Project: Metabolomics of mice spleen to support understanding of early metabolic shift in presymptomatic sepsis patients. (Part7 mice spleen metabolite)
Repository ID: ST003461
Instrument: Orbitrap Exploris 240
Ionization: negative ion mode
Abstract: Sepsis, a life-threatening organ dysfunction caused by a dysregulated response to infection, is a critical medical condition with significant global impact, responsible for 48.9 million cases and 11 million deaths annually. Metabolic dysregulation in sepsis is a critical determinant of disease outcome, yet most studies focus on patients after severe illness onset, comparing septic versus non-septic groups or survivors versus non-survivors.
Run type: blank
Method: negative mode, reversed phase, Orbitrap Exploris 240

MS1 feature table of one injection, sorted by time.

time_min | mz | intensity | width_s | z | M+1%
6.90 | 151.884 | 7.0e4 | 43 | - | -
6.90 | 243.135 | 6.1e4 | 5 | - | -
6.90 | 289.895 | 4.9e4 | 38 | - | -
6.90 | 357.128 | 4.8e4 | 3 | - | -
6.90 | 124.886 | 2.9e4 | 44 | - | -
6.90 | 203.074 | 2.6e4 | 66 | - | -
6.90 | 204.974 | 2.4e4 | 30 | - | -
6.90 | 168.876 | 2.3e4 | 9 | - | -
6.92 | 228.908 | 3.4e4 | 47 | - | -
6.93 | 176.906 | 2.9e4 | 28 | - | -
6.93 | 216.870 | 2.6e4 | 25 | - | -
6.93 | 302.912 | 2.4e4 | 25 | - | -
6.93 | 159.887 | 2.3e4 | 11 | - | -
6.94 | 159.897 | 1.0e5 | 62 | - | -
6.94 | 226.892 | 8.3e4 | 47 | - | -
6.94 | 216.863 | 5.0e4 | 54 | - | -
6.94 | 205.883 | 4.1e4 | 48 | - | -
6.94 | 217.872 | 2.7e4 | 10 | - | -
6.94 | 669.750 | 2.6e4 | 9 | - | -
6.94 | 324.880 | 2.5e4 | 17 | - | -
6.95 | 526.774 | 3.0e4 | 9 | - | -
6.95 | 466.795 | 2.8e4 | 6 | - | -
6.95 | 346.864 | 2.5e4 | 22 | - | -
6.96 | 93.909 | 3.2e4 | 75 | - | -
6.96 | 266.896 | 2.9e4 | 25 | - | -
6.96 | 532.789 | 2.4e4 | 7 | - | -
6.97 | 219.951 | 4.5e4 | 5 | - | -
6.97 | 274.960 | 2.4e4 | 20 | - | -
6.98 | 131.071 | 3.5e4 | 13 | - | -
6.98 | 754.740 | 3.1e4 | 6 | - | -
6.98 | 134.914 | 3.0e4 | 88 | - | -
7.01 | 171.066 | 6.3e4 | 5 | - | -
7.01 | 196.025 | 2.9e4 | 3 | - | -
7.02 | 199.043 | 5.0e4 | 3 | - | -
7.02 | 252.881 | 3.2e4 | 63 | - | -
7.02 | 174.926 | 2.3e4 | 3 | - | -
7.03 | 150.876 | 8.1e4 | 71 | - | -
7.03 | 558.716 | 2.6e4 | 23 | - | -
7.03 | 466.748 | 2.4e4 | 29 | - | -
7.04 | 261.864 | 3.4e4 | 62 | - | -
